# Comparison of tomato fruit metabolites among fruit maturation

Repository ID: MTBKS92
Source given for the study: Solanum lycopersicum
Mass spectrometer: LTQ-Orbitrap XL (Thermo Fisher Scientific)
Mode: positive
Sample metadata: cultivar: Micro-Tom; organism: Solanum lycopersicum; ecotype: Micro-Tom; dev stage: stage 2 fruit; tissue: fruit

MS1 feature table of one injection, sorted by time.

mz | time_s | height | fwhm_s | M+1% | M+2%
725.052 | 1503 | 9.8e4 | 11 | 149 | -
540.612 | 1503 | 6.2e4 | 115 | - | -
634.395 | 1503 | 5.5e4 | 11 | - | -
636.333 | 1503 | 5.3e4 | 7 | - | -
118.171 | 1503 | 4.8e4 | 9 | - | -
636.496 | 1503 | 4.3e4 | 7 | - | -
559.228 | 1503 | 4.1e4 | 10 | - | -
122.064 | 1503 | 3.9e4 | 9 | - | -
1096.066 | 1504 | 3.5e5 | 7 | 95 | -
739.426 | 1504 | 3.2e5 | 10 | 37 | -
1093.061 | 1504 | 2.2e5 | 10 | 49 | -
577.374 | 1504 | 1.9e5 | 10 | - | -
568.765 | 1504 | 1.5e5 | 10 | 63 | -
573.239 | 1504 | 1.4e5 | 11 | 53 | -
1081.566 | 1504 | 9.9e4 | 9 | 106 | -
1099.071 | 1504 | 9.3e4 | 9 | - | -
719.376 | 1504 | 6.1e4 | 6 | 121 | -
759.453 | 1504 | 5.0e4 | 14 | - | -
654.255 | 1504 | 4.7e4 | 9 | - | -
574.762 | 1504 | 4.3e4 | 11 | - | -
734.719 | 1504 | 4.2e4 | 9 | - | -
691.853 | 1504 | 3.9e4 | 10 | - | -
273.140 | 1504 | 3.8e4 | 9 | - | -
532.785 | 1506 | 2.9e5 | 11 | 50 | -
118.285 | 1506 | 2.8e5 | 11 | - | -
488.169 | 1506 | 2.7e5 | 11 | - | -
318.709 | 1506 | 2.1e5 | 10 | 38 | -
768.453 | 1506 | 1.7e5 | 10 | 35 | -
1083.558 | 1506 | 1.6e5 | 11 | 44 | -
592.816 | 1506 | 1.6e5 | 12 | 38 | -
649.219 | 1506 | 1.5e5 | 9 | - | -
1068.557 | 1506 | 1.4e5 | 11 | 47 | -
960.517 | 1506 | 1.0e5 | 11 | 53 | -
159.103 | 1506 | 1.0e5 | 10 | - | -
377.507 | 1506 | 9.9e4 | 12 | 62 | -
382.831 | 1506 | 9.3e4 | 10 | 53 | -
819.365 | 1506 | 8.5e4 | 6 | - | -
121.619 | 1506 | 8.5e4 | 10 | - | -
1078.563 | 1506 | 8.3e4 | 10 | 161 | -
327.401 | 1506 | 7.1e4 | 7 | - | -
581.764 | 1506 | 6.1e4 | 11 | - | -
558.762 | 1506 | 5.8e4 | 11 | - | -
372.515 | 1506 | 5.7e4 | 10 | - | -
138.824 | 1506 | 4.9e4 | 11 | - | -
1088.058 | 1506 | 4.7e4 | 6 | 102 | -
577.487 | 1506 | 4.3e4 | 14 | - | -
577.563 | 1506 | 4.0e4 | 15 | - | -
198.183 | 1506 | 3.8e4 | 19 | - | -
384.730 | 1507 | 2.9e5 | 10 | 40 | -
557.774 | 1507 | 2.5e5 | 11 | 54 | -
588.759 | 1507 | 1.6e5 | 10 | 62 | -
118.397 | 1507 | 1.4e5 | 10 | - | -
1017.964 | 1507 | 1.3e5 | 6 | - | -
1101.072 | 1507 | 1.0e5 | 7 | 87 | -
569.312 | 1507 | 8.9e4 | 14 | 100 | -
327.408 | 1507 | 8.5e4 | 9 | - | -
544.278 | 1507 | 6.2e4 | 14 | - | -
568.304 | 1507 | 5.9e4 | 11 | 74 | -
1166.595 | 1507 | 5.1e4 | 18 | - | -
559.745 | 1507 | 5.0e4 | 11 | 84 | -
1080.559 | 1507 | 5.0e4 | 10 | - | -
580.770 | 1507 | 4.9e4 | 9 | - | -
597.400 | 1508 | 8.0e4 | 11 | - | -
488.337 | 1508 | 7.4e4 | 14 | - | -
555.266 | 1508 | 6.0e4 | 11 | - | -
1197.609 | 1508 | 4.5e4 | 7 | - | -
592.314 | 1509 | 2.5e5 | 14 | - | -
562.286 | 1509 | 2.2e5 | 12 | 63 | -
1106.538 | 1509 | 1.5e5 | 15 | 52 | 21
705.717 | 1509 | 7.6e4 | 12 | - | -
551.763 | 1510 | 1.2e5 | 14 | - | -
543.777 | 1510 | 9.0e4 | 12 | - | -
372.181 | 1510 | 6.1e4 | 14 | - | -
715.049 | 1510 | 5.0e4 | 7 | 164 | -
431.316 | 1514 | 7.8e4 | 7 | - | -
590.405 | 1514 | 7.4e4 | 5 | - | -
1070.576 | 1514 | 4.0e4 | 6 | - | -
327.383 | 1517 | 1.7e5 | 10 | - | -
100.279 | 1517 | 1.4e5 | 11 | - | -
748.302 | 1517 | 1.2e5 | 9 | - | -
436.742 | 1517 | 1.1e5 | 5 | - | -
968.532 | 1517 | 9.9e4 | 5 | 114 | -
559.756 | 1518 | 2.7e5 | 10 | 89 | -
539.762 | 1518 | 2.4e5 | 11 | 91 | -
526.329 | 1518 | 1.9e5 | 20 | - | -
352.846 | 1518 | 1.5e5 | 17 | - | -
1064.058 | 1518 | 1.4e5 | 10 | - | -
708.010 | 1518 | 1.4e5 | 8 | 77 | -
460.272 | 1518 | 1.3e5 | 10 | 48 | -
458.146 | 1518 | 1.3e5 | 12 | - | -
552.762 | 1518 | 1.1e5 | 12 | 60 | -
551.768 | 1518 | 1.0e5 | 6 | - | -
1034.687 | 1518 | 1.0e5 | 14 | - | -
578.212 | 1518 | 1.0e5 | 11 | - | -
530.260 | 1518 | 7.0e4 | 5 | - | -
100.391 | 1518 | 6.4e4 | 7 | - | -
706.051 | 1518 | 5.5e4 | 14 | - | -
526.771 | 1519 | 2.1e5 | 7 | 59 | -
526.265 | 1519 | 1.9e5 | 22 | - | -
363.495 | 1519 | 1.9e5 | 8 | - | -
223.060 | 1519 | 1.8e5 | 18 | - | -
578.281 | 1519 | 1.7e5 | 20 | - | -
711.361 | 1519 | 1.6e5 | 7 | 102 | -
1035.654 | 1519 | 1.5e5 | 18 | - | -
577.650 | 1519 | 1.2e5 | 11 | - | -
646.024 | 1519 | 1.2e5 | 12 | 150 | -
698.024 | 1519 | 1.1e5 | 7 | - | -
526.238 | 1519 | 1.1e5 | 23 | - | -
416.374 | 1519 | 1.0e5 | 13 | - | -
312.129 | 1519 | 9.7e4 | 18 | - | -
1052.562 | 1519 | 9.1e4 | 13 | - | -
526.243 | 1519 | 8.0e4 | 22 | - | -
189.786 | 1519 | 5.7e4 | 5 | - | -
327.394 | 1520 | 2.6e5 | 14 | - | -
131.574 | 1520 | 2.3e5 | 22 | - | -
583.801 | 1520 | 2.0e5 | 11 | - | -
636.020 | 1520 | 1.9e5 | 12 | 77 | -
725.955 | 1520 | 1.8e5 | 7 | - | -
719.357 | 1520 | 1.2e5 | 17 | - | -
577.785 | 1520 | 1.2e5 | 12 | - | -
198.190 | 1520 | 1.2e5 | 22 | - | -
1034.817 | 1520 | 1.2e5 | 12 | - | -
577.755 | 1520 | 1.1e5 | 22 | - | -
439.145 | 1520 | 1.0e5 | 14 | - | -
577.611 | 1520 | 9.7e4 | 11 | 80 | -
198.966 | 1520 | 9.4e4 | 23 | - | -
217.071 | 1520 | 9.2e4 | 20 | - | -
104.088 | 1520 | 9.0e4 | 17 | - | -
598.806 | 1520 | 7.1e4 | 11 | - | -
567.743 | 1520 | 6.4e4 | 10 | - | -
636.235 | 1520 | 5.5e4 | 10 | - | -
358.840 | 1520 | 5.2e4 | 10 | - | -
258.639 | 1522 | 3.6e5 | 19 | - | -
327.389 | 1522 | 3.3e5 | 10 | - | -
1035.498 | 1522 | 3.3e5 | 17 | - | -
198.957 | 1522 | 3.2e5 | 20 | - | -
539.301 | 1522 | 3.0e5 | 13 | 40 | -
355.160 | 1522 | 2.8e5 | 18 | - | -
271.081 | 1522 | 2.1e5 | 18 | - | -
258.890 | 1522 | 2.1e5 | 18 | - | -
144.852 | 1522 | 2.0e5 | 19 | - | -
1100.080 | 1522 | 1.9e5 | 8 | - | -
133.050 | 1522 | 1.9e5 | 11 | - | -
189.739 | 1522 | 1.9e5 | 18 | - | -
189.723 | 1522 | 1.9e5 | 19 | - | -
189.727 | 1522 | 1.8e5 | 20 | - | -
189.735 | 1522 | 1.7e5 | 19 | - | -
189.746 | 1522 | 1.7e5 | 24 | - | -
189.743 | 1522 | 1.7e5 | 19 | - | -
189.755 | 1522 | 1.6e5 | 24 | - | -
115.285 | 1522 | 1.6e5 | 13 | - | -
577.401 | 1522 | 1.6e5 | 7 | - | -
189.719 | 1522 | 1.6e5 | 24 | - | -
577.439 | 1522 | 1.6e5 | 6 | 94 | -
189.714 | 1522 | 1.5e5 | 24 | - | -
189.763 | 1522 | 1.5e5 | 22 | - | -
472.244 | 1522 | 1.5e5 | 24 | - | -
189.711 | 1522 | 1.5e5 | 19 | - | -
189.759 | 1522 | 1.4e5 | 20 | - | -
1035.667 | 1522 | 1.4e5 | 12 | - | -
189.771 | 1522 | 1.3e5 | 19 | - | -
131.699 | 1522 | 1.3e5 | 23 | - | -
581.648 | 1522 | 1.3e5 | 17 | - | -
575.189 | 1522 | 1.2e5 | 19 | - | -
189.775 | 1522 | 1.2e5 | 18 | - | -
680.030 | 1522 | 1.2e5 | 18 | - | -
189.708 | 1522 | 1.2e5 | 10 | - | -
577.578 | 1522 | 1.2e5 | 12 | - | -
198.186 | 1522 | 1.2e5 | 18 | - | -
189.702 | 1522 | 1.2e5 | 19 | - | -
189.767 | 1522 | 1.1e5 | 25 | - | -
913.303 | 1522 | 1.0e5 | 11 | - | -
580.022 | 1522 | 1.0e5 | 19 | - | -
198.876 | 1522 | 1.0e5 | 23 | - | -
346.955 | 1522 | 9.9e4 | 23 | - | -
725.453 | 1522 | 9.9e4 | 12 | - | -
189.779 | 1522 | 9.6e4 | 24 | - | -
327.379 | 1522 | 9.4e4 | 6 | - | -
658.040 | 1522 | 9.4e4 | 24 | - | -
189.783 | 1522 | 8.9e4 | 20 | - | -
189.698 | 1522 | 8.4e4 | 19 | - | -
552.269 | 1522 | 8.3e4 | 8 | - | -
198.948 | 1522 | 8.3e4 | 7 | - | -
204.087 | 1522 | 7.6e4 | 18 | - | -
1026.870 | 1522 | 7.4e4 | 13 | - | -
189.686 | 1522 | 6.8e4 | 19 | - | -
313.113 | 1522 | 6.5e4 | 19 | - | -
189.792 | 1522 | 5.4e4 | 17 | - | -
1070.077 | 1523 | 2.8e5 | 13 | - | -
577.558 | 1523 | 2.0e5 | 7 | 50 | -
363.830 | 1523 | 1.5e5 | 11 | - | -
414.323 | 1523 | 1.4e5 | 8 | - | -
1058.049 | 1523 | 1.3e5 | 8 | 164 | -
295.117 | 1523 | 1.3e5 | 18 | - | -
745.854 | 1523 | 1.2e5 | 17 | 78 | -
527.518 | 1523 | 1.1e5 | 10 | - | -
578.608 | 1523 | 1.0e5 | 13 | - | -
1042.321 | 1523 | 9.8e4 | 11 | - | -
901.480 | 1523 | 9.7e4 | 8 | - | -
577.354 | 1523 | 9.3e4 | 11 | - | -
589.197 | 1523 | 8.5e4 | 12 | - | -
189.694 | 1523 | 7.6e4 | 24 | - | -
114.289 | 1523 | 7.3e4 | 19 | - | -
578.461 | 1524 | 2.5e5 | 18 | - | -
578.310 | 1524 | 2.3e5 | 12 | - | -
416.333 | 1524 | 2.1e5 | 18 | - | -
415.321 | 1524 | 1.3e5 | 16 | - | -
584.303 | 1524 | 1.2e5 | 18 | - | -
578.568 | 1524 | 1.1e5 | 13 | - | -
460.163 | 1524 | 1.1e5 | 19 | - | -
1034.326 | 1524 | 1.1e5 | 16 | 255 | -
578.243 | 1524 | 9.8e4 | 18 | - | -
526.216 | 1524 | 8.3e4 | 10 | - | -
307.102 | 1524 | 7.5e4 | 17 | - | -
295.125 | 1524 | 7.1e4 | 11 | - | -
578.475 | 1525 | 2.9e5 | 13 | 43 | -
358.171 | 1525 | 2.9e5 | 23 | 73 | -
578.496 | 1525 | 2.0e5 | 17 | - | -
421.134 | 1525 | 1.9e5 | 19 | - | -
577.526 | 1525 | 1.5e5 | 6 | - | -
1034.717 | 1525 | 1.3e5 | 11 | - | -
526.353 | 1525 | 1.1e5 | 13 | - | -
577.627 | 1525 | 1.1e5 | 10 | 66 | -
298.110 | 1525 | 5.8e4 | 12 | - | -
116.728 | 1525 | 5.2e4 | 7 | - | -
295.110 | 1526 | 3.2e5 | 17 | - | -
1058.566 | 1526 | 2.9e5 | 9 | - | -
289.092 | 1526 | 2.9e5 | 20 | - | -
198.954 | 1526 | 2.4e5 | 17 | - | -
526.773 | 1526 | 2.3e5 | 12 | 45 | -
1092.575 | 1526 | 2.3e5 | 11 | - | -
417.338 | 1526 | 2.2e5 | 5 | - | -
526.259 | 1526 | 2.0e5 | 14 | 54 | -
457.172 | 1526 | 1.8e5 | 12 | - | -
260.085 | 1526 | 1.8e5 | 16 | - | -
969.023 | 1526 | 1.8e5 | 12 | 90 | -
1039.567 | 1526 | 1.8e5 | 17 | - | -
875.509 | 1526 | 1.6e5 | 23 | - | -
1418.084 | 1526 | 1.4e5 | 6 | - | -
325.122 | 1526 | 1.4e5 | 11 | - | -
1035.448 | 1526 | 1.2e5 | 14 | - | -
527.769 | 1526 | 1.1e5 | 12 | - | -
295.119 | 1526 | 1.0e5 | 11 | - | -
979.034 | 1526 | 9.0e4 | 14 | - | -
1035.595 | 1528 | 3.6e5 | 18 | - | -
327.398 | 1528 | 2.5e5 | 7 | - | -
1065.593 | 1528 | 2.2e5 | 11 | - | -
577.541 | 1528 | 1.8e5 | 10 | - | -
189.731 | 1528 | 1.7e5 | 22 | - | -
577.722 | 1528 | 1.7e5 | 14 | 90 | -
118.731 | 1528 | 1.7e5 | 18 | - | -
978.532 | 1528 | 1.6e5 | 13 | - | -
1034.672 | 1528 | 1.6e5 | 7 | - | -
277.092 | 1528 | 1.5e5 | 18 | - | -
198.951 | 1528 | 1.5e5 | 16 | - | -
1065.493 | 1528 | 1.4e5 | 11 | - | -
416.326 | 1528 | 1.1e5 | 19 | - | -
117.729 | 1528 | 8.8e4 | 13 | - | -
198.971 | 1528 | 8.0e4 | 18 | - | -
189.788 | 1528 | 7.4e4 | 13 | - | -
457.126 | 1528 | 7.0e4 | 12 | - | -
457.142 | 1529 | 3.3e5 | 16 | 32 | -
133.050 | 1529 | 1.9e5 | 8 | - | -
295.088 | 1529 | 1.5e5 | 16 | - | -
577.738 | 1529 | 1.4e5 | 12 | - | -
526.335 | 1529 | 1.4e5 | 13 | - | -
198.961 | 1529 | 1.3e5 | 12 | - | -
577.888 | 1529 | 1.3e5 | 9 | 119 | -
900.496 | 1529 | 9.0e4 | 18 | - | -
577.813 | 1529 | 8.7e4 | 10 | - | -
577.670 | 1529 | 7.9e4 | 29 | - | -
114.952 | 1529 | 7.7e4 | 8 | - | -
271.073 | 1529 | 6.6e4 | 10 | - | -
335.736 | 1529 | 4.9e4 | 19 | - | -
118.619 | 1530 | 2.9e5 | 17 | - | -
537.761 | 1530 | 2.3e5 | 8 | - | -
118.618 | 1530 | 2.1e5 | 9 | - | -
1092.071 | 1530 | 2.1e5 | 12 | 80 | -
189.751 | 1530 | 1.7e5 | 24 | - | -
578.505 | 1530 | 1.7e5 | 20 | - | -
577.660 | 1530 | 1.5e5 | 10 | - | -
578.301 | 1530 | 1.5e5 | 14 | - | -
578.253 | 1530 | 1.5e5 | 10 | - | -
577.616 | 1530 | 1.2e5 | 14 | 168 | -
189.705 | 1530 | 1.1e5 | 25 | - | -
993.537 | 1530 | 1.1e5 | 7 | 79 | -
1093.008 | 1530 | 1.1e5 | 8 | - | -
1034.374 | 1530 | 1.1e5 | 9 | - | -
437.244 | 1530 | 9.5e4 | 20 | - | -
119.341 | 1530 | 8.7e4 | 9 | - | -
526.385 | 1530 | 8.3e4 | 7 | - | -
199.039 | 1530 | 8.3e4 | 22 | - | -
266.388 | 1530 | 8.2e4 | 12 | - | -
1034.304 | 1530 | 8.0e4 | 13 | 269 | -
795.833 | 1530 | 8.0e4 | 18 | - | -
444.330 | 1530 | 7.7e4 | 8 | - | -
241.063 | 1530 | 7.6e4 | 18 | - | -
266.639 | 1530 | 6.0e4 | 7 | - | -
198.976 | 1530 | 5.0e4 | 8 | - | -
118.675 | 1531 | 3.0e5 | 17 | - | -
416.363 | 1531 | 2.7e5 | 14 | - | -
327.409 | 1531 | 1.9e5 | 7 | - | -
541.791 | 1531 | 1.8e5 | 23 | 58 | -
526.253 | 1531 | 1.7e5 | 11 | - | -
295.114 | 1531 | 1.7e5 | 19 | - | -
526.821 | 1531 | 1.6e5 | 17 | - | -
1066.588 | 1531 | 1.4e5 | 7 | - | -
122.399 | 1531 | 1.4e5 | 16 | - | -
527.281 | 1531 | 1.4e5 | 17 | - | -
559.733 | 1531 | 1.3e5 | 24 | - | -
529.759 | 1531 | 1.1e5 | 26 | - | -
388.175 | 1531 | 1.1e5 | 19 | - | -
1084.072 | 1531 | 9.6e4 | 11 | 171 | -
555.761 | 1531 | 9.5e4 | 14 | - | -
122.343 | 1531 | 8.9e4 | 12 | - | -
541.312 | 1531 | 8.4e4 | 27 | - | -
457.179 | 1531 | 8.2e4 | 8 | - | -
1093.579 | 1531 | 8.1e4 | 6 | - | -
189.690 | 1531 | 6.8e4 | 20 | - | -
583.240 | 1531 | 5.6e4 | 13 | - | -
517.769 | 1531 | 4.1e4 | 5 | - | -
122.288 | 1532 | 2.8e5 | 18 | - | -
327.404 | 1532 | 2.7e5 | 16 | - | -
540.264 | 1532 | 1.5e5 | 16 | - | -
577.703 | 1532 | 1.4e5 | 6 | - | -
526.347 | 1532 | 1.3e5 | 6 | - | -
417.341 | 1532 | 1.0e5 | 20 | - | -
578.262 | 1532 | 8.7e4 | 18 | - | -
1035.709 | 1532 | 7.6e4 | 8 | - | -
453.263 | 1532 | 6.9e4 | 7 | - | -
575.254 | 1532 | 6.3e4 | 20 | 77 | -
577.990 | 1534 | 1.2e5 | 7 | - | -
555.260 | 1535 | 1.8e5 | 12 | - | -
560.237 | 1535 | 1.8e5 | 12 | - | -
1103.594 | 1535 | 1.7e5 | 25 | - | -
1085.575 | 1535 | 1.4e5 | 8 | 55 | -
578.212 | 1535 | 7.0e4 | 12 | - | -
1026.871 | 1535 | 4.0e4 | 7 | - | -
436.741 | 1536 | 1.2e5 | 11 | 47 | -
711.696 | 1536 | 4.6e4 | 8 | - | -
189.794 | 1536 | 4.1e4 | 9 | - | -
189.740 | 1537 | 1.1e5 | 5 | - | -
1034.689 | 1537 | 7.0e4 | 7 | - | -
526.353 | 1537 | 5.5e4 | 13 | - | -
100.391 | 1537 | 4.8e4 | 12 | - | -
198.183 | 1537 | 4.5e4 | 12 | - | -
969.035 | 1537 | 4.3e4 | 7 | - | -
198.956 | 1538 | 1.8e5 | 4 | - | -
460.272 | 1538 | 1.8e5 | 13 | 36 | -
577.852 | 1538 | 1.6e5 | 6 | - | -
1034.445 | 1538 | 1.4e5 | 9 | - | -
577.783 | 1538 | 1.4e5 | 7 | - | -
613.302 | 1538 | 1.3e5 | 11 | 88 | -
561.256 | 1538 | 1.3e5 | 9 | - | -
526.254 | 1538 | 1.2e5 | 5 | - | -
552.762 | 1538 | 1.1e5 | 10 | - | -
560.738 | 1538 | 9.1e4 | 25 | - | -
551.767 | 1538 | 8.5e4 | 10 | - | -
579.449 | 1538 | 8.5e4 | 5 | - | -
1001.548 | 1538 | 7.4e4 | 9 | - | -
568.259 | 1538 | 7.4e4 | 7 | - | -
577.691 | 1538 | 7.0e4 | 7 | - | -
189.781 | 1538 | 5.9e4 | 9 | - | -
580.427 | 1538 | 4.7e4 | 9 | - | -
577.650 | 1538 | 4.2e4 | 10 | - | -
398.324 | 1538 | 4.0e4 | 11 | - | -
578.346 | 1542 | 5.4e4 | 9 | - | -
198.960 | 1543 | 9.3e4 | 6 | - | -
295.094 | 1543 | 4.1e4 | 10 | - | -
1063.534 | 1543 | 4.1e4 | 20 | - | -
527.281 | 1543 | 3.9e4 | 7 | - | -
327.389 | 1545 | 7.5e4 | 7 | - | -
578.352 | 1545 | 6.4e4 | 8 | - | -
465.756 | 1545 | 4.0e4 | 10 | - | -
798.464 | 1545 | 3.8e4 | 10 | - | -
1092.559 | 1546 | 3.5e5 | 11 | 60 | 24
474.358 | 1546 | 1.5e5 | 11 | 36 | -
578.441 | 1546 | 7.0e4 | 8 | - | -
327.398 | 1546 | 5.5e4 | 36 | - | -
1064.561 | 1546 | 5.1e4 | 17 | - | -
1034.639 | 1546 | 4.1e4 | 8 | - | -
230.175 | 1550 | 8.1e4 | 15 | - | -
414.337 | 1550 | 5.7e4 | 15 | 30 | -
576.389 | 1552 | 2.9e5 | 14 | 39 | -
901.480 | 1552 | 6.7e4 | 15 | 55 | -
1032.538 | 1553 | 3.1e5 | 14 | 59 | -
525.286 | 1553 | 2.4e5 | 12 | 56 | -
541.299 | 1553 | 6.2e4 | 16 | - | -
212.165 | 1553 | 4.3e4 | 13 | - | -
1070.575 | 1555 | 1.7e5 | 11 | 54 | 22
641.270 | 1555 | 4.4e4 | 139 | - | -
254.102 | 1558 | 4.6e4 | 137 | - | -
584.299 | 1558 | 4.2e4 | 13 | 65 | -
121.122 | 1558 | 4.0e4 | 153 | - | -
195.088 | 1559 | 2.1e5 | 16 | - | -
540.612 | 1559 | 6.0e4 | 130 | - | -
680.400 | 1561 | 2.2e5 | 11 | 42 | 6
1136.549 | 1561 | 9.4e4 | 11 | 60 | -
834.909 | 1561 | 5.2e4 | 12 | - | -
577.291 | 1562 | 1.6e5 | 11 | 63 | -
